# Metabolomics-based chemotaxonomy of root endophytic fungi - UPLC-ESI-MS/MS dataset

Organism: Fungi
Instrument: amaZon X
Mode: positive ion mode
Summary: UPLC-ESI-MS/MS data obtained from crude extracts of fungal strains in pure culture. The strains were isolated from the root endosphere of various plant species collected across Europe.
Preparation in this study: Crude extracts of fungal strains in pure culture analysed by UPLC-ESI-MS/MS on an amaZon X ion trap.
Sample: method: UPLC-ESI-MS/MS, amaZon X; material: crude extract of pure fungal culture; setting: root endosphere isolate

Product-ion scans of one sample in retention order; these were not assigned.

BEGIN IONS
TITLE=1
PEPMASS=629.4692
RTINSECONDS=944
261.0474 7
313.3065 2
317.1112 20
318.1800 5
446.2708 2
496.3969 2
504.2405 2
516.2083 13
517.2021 4
518.2423 2
573.3036 100
574.3225 36
575.3523 8
582.7712 2
612.3252 3
613.3549 2
END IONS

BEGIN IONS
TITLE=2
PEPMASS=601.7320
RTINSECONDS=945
265.2643 4
283.1877 4
320.3967 2
349.1764 100
350.1589 14
373.7093 2
417.2527 2
445.4065 3
451.3032 2
459.2656 9
460.3106 5
461.2865 3
471.2912 4
472.2564 4
509.4403 3
512.2102 2
515.2432 2
545.1981 4
554.5035 2
585.4031 2
END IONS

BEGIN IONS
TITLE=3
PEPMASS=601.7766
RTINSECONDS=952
246.2829 5
265.3129 5
283.0912 5
291.1830 8
320.2010 3
349.1443 100
350.1849 20
382.1156 5
415.2353 5
421.1488 3
435.5233 5
445.2903 4
459.2361 7
460.3028 4
527.3755 4
532.3239 7
545.3615 6
553.3986 4
560.2432 3
563.9598 4
570.3655 4
573.6157 3
583.2234 5
584.2739 3
585.0779 4
588.5234 3
591.7141 4
599.3417 5
END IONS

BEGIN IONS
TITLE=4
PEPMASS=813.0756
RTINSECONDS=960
331.1054 57
366.1782 41
447.3045 40
452.3071 44
453.3137 44
467.7642 58
474.2407 35
502.3905 54
524.7096 38
569.7836 52
601.5968 43
618.5221 47
651.3607 58
661.3351 41
669.3495 61
691.3729 51
702.8823 41
742.6409 48
761.6961 48
773.1334 41
779.4514 57
792.2718 37
805.0486 100
807.3916 56
808.1950 79
808.5414 90
809.3969 59
811.4984 42
END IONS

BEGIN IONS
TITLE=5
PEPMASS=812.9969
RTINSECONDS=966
419.1562 43
511.2135 42
540.2764 47
568.2646 61
603.4285 78
603.6957 38
605.4291 51
619.4072 68
627.3877 44
640.4092 41
641.8190 55
668.3146 44
669.8617 39
679.4163 67
684.9092 59
710.3821 49
749.9911 50
753.4279 39
764.4899 40
767.4023 40
774.4049 38
793.0062 40
795.5351 53
807.9586 39
808.5347 53
808.8877 72
809.5962 67
810.3918 100
END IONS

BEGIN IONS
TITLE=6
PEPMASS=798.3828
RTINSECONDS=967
350.2100 19
389.2309 20
522.2407 24
527.2887 18
545.3242 20
577.4752 30
605.7375 16
614.1154 15
619.2372 15
640.3409 16
662.8743 16
663.3546 39
721.4677 27
736.4594 18
737.4547 15
738.4104 18
779.0469 25
793.5809 31
793.8524 17
794.4626 33
795.1406 15
795.5314 100
796.5037 27
END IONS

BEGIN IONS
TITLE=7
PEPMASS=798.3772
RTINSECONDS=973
317.1468 30
353.1154 33
409.2076 32
410.2094 41
434.2731 35
438.2527 41
495.3035 30
516.4122 37
549.2139 33
576.3781 93
577.5652 87
601.3873 42
601.5770 44
604.3354 48
621.3380 37
638.2563 31
732.7556 100
770.4287 62
778.8365 31
779.4634 37
785.4407 32
790.8044 34
795.2130 70
796.7037 31
END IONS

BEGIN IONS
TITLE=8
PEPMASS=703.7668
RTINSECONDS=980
262.8396 3
263.1035 17
263.9857 6
285.1370 7
392.1167 3
419.1714 71
420.2037 16
421.1501 3
435.1812 3
525.3505 6
569.3304 100
570.2799 28
571.0264 3
571.3340 4
585.0901 4
605.6162 3
628.3469 3
678.6781 4
684.3070 4
685.2635 3
685.6164 3
686.4576 3
698.4714 3
699.3607 17
699.6111 7
699.8634 12
701.3802 6
702.2443 3
END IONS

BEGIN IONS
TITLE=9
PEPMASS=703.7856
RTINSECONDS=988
263.1148 37
301.0219 12
315.3032 11
379.2097 9
405.9283 15
419.1620 100
420.2005 36
463.3032 15
464.9286 12
569.2415 96
569.4318 46
570.3878 59
580.6156 12
601.8342 11
626.7100 10
634.2429 9
642.3154 11
655.6160 11
685.3530 35
691.6168 12
692.0543 10
692.9595 10
698.8032 18
699.4481 14
701.1542 10
701.4058 57
701.7421 48
702.0491 41
END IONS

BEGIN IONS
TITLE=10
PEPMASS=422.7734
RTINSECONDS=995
120.1037 2
134.1100 28
135.1194 2
148.0929 12
162.2096 2
296.2209 4
322.2047 6
323.2549 4
336.2537 100
337.2397 36
338.2769 6
350.2507 12
351.2283 9
352.2854 2
END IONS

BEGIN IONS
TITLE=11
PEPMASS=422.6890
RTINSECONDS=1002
120.0634 2
134.1386 10
148.1121 13
162.1205 3
296.2724 5
322.2101 9
323.2061 4
336.2396 100
337.2228 35
338.2857 6
350.2943 9
351.2673 10
END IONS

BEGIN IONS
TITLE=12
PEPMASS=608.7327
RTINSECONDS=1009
227.1779 59
248.1156 24
268.9169 39
294.1689 64
314.1782 35
327.1152 27
328.2407 41
333.2097 54
352.3706 45
355.0173 70
377.2101 48
381.1784 39
401.0621 47
459.9282 39
467.1158 22
478.2717 29
496.0843 24
511.3029 35
546.6779 61
551.2719 55
563.7067 67
580.3032 77
581.6469 45
589.1780 36
591.3318 100
601.8342 88
606.3104 63
606.5044 51
END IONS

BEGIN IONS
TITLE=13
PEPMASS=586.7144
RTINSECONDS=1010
474.3127 57
475.3083 18
476.3075 3
530.3412 100
530.8605 3
531.2819 36
532.2699 6
END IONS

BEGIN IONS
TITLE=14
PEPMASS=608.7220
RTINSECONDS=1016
185.0219 27
275.0843 22
312.3442 22
325.0628 23
327.2345 27
356.1491 25
380.1589 47
381.3529 18
389.2092 20
420.2092 25
438.1678 24
471.2097 43
477.2545 19
489.1779 20
491.2099 28
513.2413 21
519.4223 70
525.4926 33
547.3650 100
551.3287 79
572.2406 30
575.2721 22
582.3058 50
590.0546 20
590.3784 35
591.4194 30
593.3967 26
606.5960 100
END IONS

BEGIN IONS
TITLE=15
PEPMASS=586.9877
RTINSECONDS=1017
335.1218 9
474.2682 51
475.2597 16
476.1617 2
530.3130 100
531.3021 39
532.3423 8
END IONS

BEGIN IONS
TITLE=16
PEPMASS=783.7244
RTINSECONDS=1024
234.1694 10
350.1505 11
437.2730 11
466.7104 10
467.7718 11
554.2432 10
554.8348 16
582.3644 17
582.8353 10
583.3755 10
603.4413 27
611.2798 12
612.3060 14
632.8458 11
669.4003 10
670.9045 11
679.4076 15
698.4170 12
728.5040 10
736.5055 20
737.5098 15
758.5533 11
777.5462 21
778.4940 13
779.9762 73
780.2416 31
780.5128 100
780.7473 10
END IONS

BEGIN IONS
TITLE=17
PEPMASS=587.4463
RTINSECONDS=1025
213.9597 3
255.1280 6
283.3179 3
285.1665 3
317.3008 3
330.2430 3
331.1281 15
332.2044 4
335.1476 7
354.1592 5
360.3347 4
393.1094 8
435.9593 3
446.0447 3
474.2943 47
475.3008 14
476.2405 5
525.4656 5
530.3444 100
531.3026 37
532.3334 6
532.8380 4
533.3807 3
543.3778 3
544.4703 3
569.3248 4
570.2547 5
571.3425 4
END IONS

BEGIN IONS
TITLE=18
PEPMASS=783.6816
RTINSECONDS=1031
389.2376 18
438.2966 26
467.2584 13
495.2982 17
505.0924 13
505.3136 15
554.2982 16
564.3071 13
599.3870 14
603.5398 27
604.3477 22
612.4448 18
641.3328 17
679.4396 16
688.7767 15
737.3765 20
756.4828 29
757.3970 16
777.9524 16
778.7724 20
779.1096 14
779.4510 22
779.9465 40
780.2549 98
780.4946 100
780.7725 32
781.0466 17
781.5439 28
END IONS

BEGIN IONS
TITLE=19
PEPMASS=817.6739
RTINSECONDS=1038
332.1304 61
459.3564 43
489.2845 76
496.2530 73
502.5247 60
518.2454 93
553.2205 51
607.3902 59
612.3260 52
661.4655 45
662.3965 58
663.4208 43
668.2734 56
692.4167 54
699.3891 60
720.3790 52
759.0538 55
781.3892 43
782.4666 69
791.6476 53
795.4312 92
796.8973 49
807.4293 72
812.8174 77
813.8942 100
814.2357 57
814.5970 57
815.2142 52
END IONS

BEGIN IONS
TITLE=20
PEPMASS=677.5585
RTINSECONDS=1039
233.1098 46
323.2359 57
335.1141 54
339.1680 56
389.2719 46
410.1166 61
424.1358 96
438.2491 48
452.1468 60
458.1468 51
460.4697 53
467.2407 50
470.4905 61
498.1496 53
500.8656 66
503.2670 58
510.2264 47
525.8969 51
548.1876 51
556.2993 50
560.4211 55
570.2720 48
575.7726 52
577.2192 52
622.3366 100
641.3550 51
659.5865 61
662.4326 69
END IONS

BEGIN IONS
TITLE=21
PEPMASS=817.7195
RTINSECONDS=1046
288.2450 35
390.1387 47
402.7364 34
451.3371 34
467.1954 67
477.3556 82
478.2542 55
480.4504 32
496.3631 37
502.2094 33
545.3390 33
556.2720 34
604.2719 33
605.8361 32
612.3272 42
633.3262 32
665.4208 35
698.3108 42
722.3040 51
723.2927 46
787.8679 35
794.8538 48
795.5134 53
810.2748 40
811.8939 39
813.2007 49
814.6554 100
815.5905 40
END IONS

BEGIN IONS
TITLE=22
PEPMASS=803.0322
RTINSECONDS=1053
233.0477 31
380.7877 43
409.2767 36
433.7100 32
465.3466 54
496.3551 46
545.2479 38
553.3573 38
577.4545 54
601.2565 57
603.4849 73
621.2406 46
640.8528 100
641.3054 35
737.3859 42
758.7408 38
766.3657 63
775.0845 39
778.4539 32
780.7444 39
793.4518 30
794.4706 44
796.7190 67
798.1368 70
799.1970 84
799.5132 46
799.7480 31
800.1380 59
END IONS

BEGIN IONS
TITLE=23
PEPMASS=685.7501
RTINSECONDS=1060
282.3276 2
355.0103 4
356.0184 3
358.9316 2
428.2980 3
429.0153 18
430.1083 6
431.0432 2
623.2528 2
632.5781 3
650.5493 16
651.4067 4
664.1636 2
666.6490 4
668.5654 100
669.6238 17
673.1227 3
674.1105 3
674.8375 5
675.1099 8
675.5303 4
676.3110 3
683.3667 2
683.7125 3
END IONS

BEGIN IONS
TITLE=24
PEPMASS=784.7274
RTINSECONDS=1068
291.1446 53
502.3907 32
599.4775 91
600.4332 37
619.2549 35
653.4284 36
680.2291 36
691.0849 35
707.5684 32
735.3635 32
739.3223 35
758.3851 35
764.5356 100
766.3927 47
768.2123 40
769.1046 60
769.5236 36
770.2964 34
770.8413 60
772.8817 35
774.0383 35
775.2642 38
779.4185 81
779.9744 54
780.2594 54
780.4783 56
780.7701 45
781.5872 80
END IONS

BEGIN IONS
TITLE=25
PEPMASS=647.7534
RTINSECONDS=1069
235.0168 4
273.0938 5
291.0803 6
311.0797 3
329.1513 13
347.1389 13
385.1613 26
386.2188 11
403.1799 3
423.1888 5
424.2263 3
441.2614 100
442.2662 21
443.2249 2
479.2323 3
509.3029 3
535.1922 3
536.2985 2
591.3107 52
592.2686 12
601.3651 3
625.1257 2
627.6188 4
628.3260 4
629.4557 3
630.2978 3
636.5560 3
645.0849 3
END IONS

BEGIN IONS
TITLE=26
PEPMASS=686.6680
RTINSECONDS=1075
282.2935 3
429.0415 3
430.0754 2
632.5874 4
633.4757 2
650.5974 14
651.5530 7
668.5875 100
668.8250 10
669.5664 49
670.4484 3
END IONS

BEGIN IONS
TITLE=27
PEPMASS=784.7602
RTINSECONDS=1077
365.1475 23
407.1390 25
436.2093 21
504.2606 39
531.1782 24
599.2327 23
599.5200 100
600.2227 35
600.5408 37
685.4171 24
708.6615 21
715.9595 27
723.4489 45
725.2974 24
725.4862 34
743.0515 22
743.3947 22
751.0315 30
764.3369 23
764.6981 37
772.1715 41
772.9401 47
774.9165 22
775.5851 32
779.7354 21
780.4301 29
781.1718 23
783.1777 30
END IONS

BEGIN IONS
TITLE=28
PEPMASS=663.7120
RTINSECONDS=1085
495.2397 14
496.2575 4
551.2922 64
551.7206 4
552.2806 28
553.3200 4
607.3229 100
607.6927 5
608.2626 38
609.2835 9
647.3113 4
648.3337 4
END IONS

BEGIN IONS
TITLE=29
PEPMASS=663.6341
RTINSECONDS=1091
495.1851 12
496.2286 6
551.2839 59
552.2714 22
553.2959 3
607.3175 100
607.7676 3
608.2715 33
608.4608 3
609.2750 4
647.3785 15
648.3378 5
END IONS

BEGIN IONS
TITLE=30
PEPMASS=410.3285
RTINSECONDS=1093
134.1231 7
162.0780 27
190.0339 55
191.0619 4
269.1727 3
283.1674 100
284.1916 17
288.8570 12
289.1163 21
290.1705 5
318.6941 3
326.2385 2
380.3665 2
386.7349 3
390.7134 3
407.1563 2
END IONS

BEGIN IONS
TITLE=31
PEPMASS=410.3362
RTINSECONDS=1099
134.0855 4
162.0956 30
163.1090 3
190.0460 47
191.0555 6
283.1547 100
284.1651 25
288.8379 11
289.0508 18
290.0280 5
318.7158 6
321.2031 3
366.9611 3
383.0188 4
384.0767 6
385.1989 2
385.7077 3
386.8635 2
387.8032 2
388.7941 3
391.1744 2
399.4290 2
END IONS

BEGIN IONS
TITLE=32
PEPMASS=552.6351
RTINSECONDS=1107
359.8673 13
361.8824 100
362.8741 13
455.1635 6
471.6757 6
472.5500 8
474.3791 5
475.1331 11
475.9353 6
489.5054 7
490.0644 7
490.6670 15
490.9997 8
491.7150 22
492.1432 17
492.8330 12
493.1173 8
494.4928 10
494.9099 6
495.1418 6
495.4418 6
500.5817 6
506.7855 5
522.6594 5
523.0790 15
523.3260 8
523.6616 12
523.9268 5
END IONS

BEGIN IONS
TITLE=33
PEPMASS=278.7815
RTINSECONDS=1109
135.1548 10
135.9335 10
201.0261 6
215.0056 16
218.9955 32
234.0567 13
235.1985 9
237.0236 7
241.1163 7
243.2350 13
245.1469 6
248.9600 10
251.8143 7
255.8299 7
257.1450 13
258.0173 81
258.9477 42
259.8091 10
260.7997 7
261.2234 11
262.2723 8
275.9744 54
276.3186 30
276.8194 100
277.1073 20
END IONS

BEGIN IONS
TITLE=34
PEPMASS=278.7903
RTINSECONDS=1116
111.1127 7
127.1129 9
147.1469 12
149.0717 13
166.9592 7
177.0800 9
183.9906 10
219.0139 63
231.9519 9
236.1573 16
237.0081 16
249.9008 15
255.9521 14
257.9993 44
259.0358 49
259.8586 18
261.0323 15
266.7733 13
274.9062 7
275.9485 63
276.8579 100
277.1857 27
END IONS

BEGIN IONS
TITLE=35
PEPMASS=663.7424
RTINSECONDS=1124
495.2183 13
496.2812 4
551.2732 57
552.2997 24
553.2096 4
607.2996 100
607.7156 3
608.2521 35
609.2966 6
647.3127 15
648.2999 7
END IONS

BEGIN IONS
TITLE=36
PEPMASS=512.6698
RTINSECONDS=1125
435.2438 45
467.7975 49
473.1022 53
473.6835 55
474.3986 42
484.7394 56
485.2234 49
485.7486 94
486.7295 53
487.0946 51
489.2467 71
490.4881 57
491.1491 64
491.5185 77
492.2975 100
492.5584 52
493.0982 84
493.5484 72
494.2493 64
494.6595 62
494.9792 58
495.4845 55
502.8592 51
503.7098 44
504.5012 51
505.2844 63
507.4654 42
509.4420 42
END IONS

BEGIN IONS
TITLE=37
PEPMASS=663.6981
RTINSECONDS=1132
495.2498 17
496.3110 6
497.2390 3
551.2706 63
552.2678 23
553.2410 5
607.2925 100
607.7134 3
608.2954 43
609.2816 9
617.5675 3
618.4278 2
640.0596 2
646.1442 2
647.3656 13
648.3397 8
649.3938 3
END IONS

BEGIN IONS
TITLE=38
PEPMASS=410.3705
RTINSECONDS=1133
134.1117 8
144.1049 3
162.0851 34
163.0410 3
190.0429 60
191.0395 7
270.2951 3
283.1614 100
284.1439 16
289.0984 23
289.9192 3
318.7658 5
336.0966 3
339.2207 3
364.0878 3
364.9004 3
372.9280 2
379.2776 2
382.0244 4
382.9863 11
383.8051 6
384.2016 2
387.0156 3
387.6864 3
388.1180 7
388.9798 3
392.1517 5
400.7934 4
END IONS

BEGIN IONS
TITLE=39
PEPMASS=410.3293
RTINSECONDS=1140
134.1117 12
162.0779 33
163.0795 2
190.0585 54
191.0954 8
211.1496 2
283.1788 100
284.1738 19
288.7292 11
289.0810 25
289.7067 2
290.0745 2
318.7328 7
336.1096 7
363.7717 2
368.3362 2
379.2497 3
382.9640 7
383.2458 2
383.8629 4
384.2039 5
388.0055 5
389.1400 3
391.9751 4
392.9819 2
401.4078 3
END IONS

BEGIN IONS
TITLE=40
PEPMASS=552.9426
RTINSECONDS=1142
361.8536 100
362.8161 10
455.0799 10
459.7783 8
472.6701 8
473.7337 8
474.6749 12
479.7260 10
489.6615 9
490.8885 11
491.2059 18
492.0154 25
492.2519 10
492.8141 14
493.2792 19
493.5542 11
494.4869 13
494.8323 9
495.9027 10
497.5537 14
499.8640 13
506.8004 11
507.0702 12
522.9364 10
523.2786 17
523.6174 24
534.1012 9
544.4163 13
END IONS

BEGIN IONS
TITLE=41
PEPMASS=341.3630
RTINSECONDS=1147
111.0833 82
123.1056 75
127.1147 14
151.0419 23
165.1155 26
180.9282 20
185.1470 17
187.2092 32
199.8345 43
205.2087 15
206.8340 31
229.0536 45
240.1152 15
249.1482 20
265.9286 18
267.2845 19
285.2504 100
293.7654 33
296.0529 13
300.7403 17
310.0844 35
322.3316 51
322.9791 14
323.2136 20
325.2402 13
330.9593 23
336.7404 19
339.7094 13
END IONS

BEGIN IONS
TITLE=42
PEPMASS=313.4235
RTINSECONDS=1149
103.0836 7
117.1043 22
123.1255 55
132.1143 9
135.0849 12
137.1774 76
139.1459 10
176.9904 21
182.0388 7
183.1779 57
209.8973 37
227.1780 55
238.7414 23
239.0710 21
252.8969 37
253.0991 11
253.9769 8
254.9592 11
257.2647 100
258.1099 66
268.0844 50
275.9001 28
285.7081 9
291.9296 26
297.8967 17
298.2455 13
303.9593 36
311.8031 13
END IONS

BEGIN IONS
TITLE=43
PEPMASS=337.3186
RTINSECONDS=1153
115.0417 4
143.0582 23
189.0242 60
190.0193 17
191.0451 3
193.1059 2
200.9905 2
203.0747 5
205.0759 100
206.0867 27
221.0512 8
222.0532 3
231.0127 21
249.0538 32
249.9295 3
266.1779 4
267.0486 71
268.0589 11
292.8129 2
303.2450 5
325.6794 4
END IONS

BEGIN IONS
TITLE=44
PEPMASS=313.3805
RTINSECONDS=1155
103.1156 10
125.1158 15
135.1756 24
137.1646 43
139.0222 10
179.0495 27
219.1168 24
220.1204 11
238.9358 21
239.2471 12
240.7718 32
252.8969 10
257.2238 100
258.1301 31
263.1472 15
268.0526 8
285.0527 9
285.8719 14
286.2358 22
289.9283 15
290.8974 21
293.8030 11
294.0114 19
295.7406 18
296.9595 17
303.8019 20
304.8652 9
311.3343 11
END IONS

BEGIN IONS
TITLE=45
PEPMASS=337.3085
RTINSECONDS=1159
115.0773 5
143.0478 24
143.9966 4
165.9907 2
179.0218 3
189.0081 100
190.0223 15
193.0542 4
204.0554 4
205.0574 96
206.1036 34
221.0918 10
231.0060 18
231.9573 4
249.0564 33
252.8657 3
265.0291 4
266.2195 3
266.9890 96
268.0414 13
293.8021 11
295.9288 3
303.3633 3
309.2750 3
311.0531 7
319.8344 8
333.3038 4
335.1962 7
END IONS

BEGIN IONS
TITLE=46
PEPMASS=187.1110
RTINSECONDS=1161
108.9898 4
113.9907 8
115.0111 100
124.9295 10
128.9082 19
135.9338 65
139.9585 4
140.9886 16
142.1769 11
142.9381 33
143.9403 29
144.9977 6
145.8958 5
146.8902 9
157.9034 15
158.9484 30
161.9111 27
163.9173 82
164.8648 4
174.0533 5
END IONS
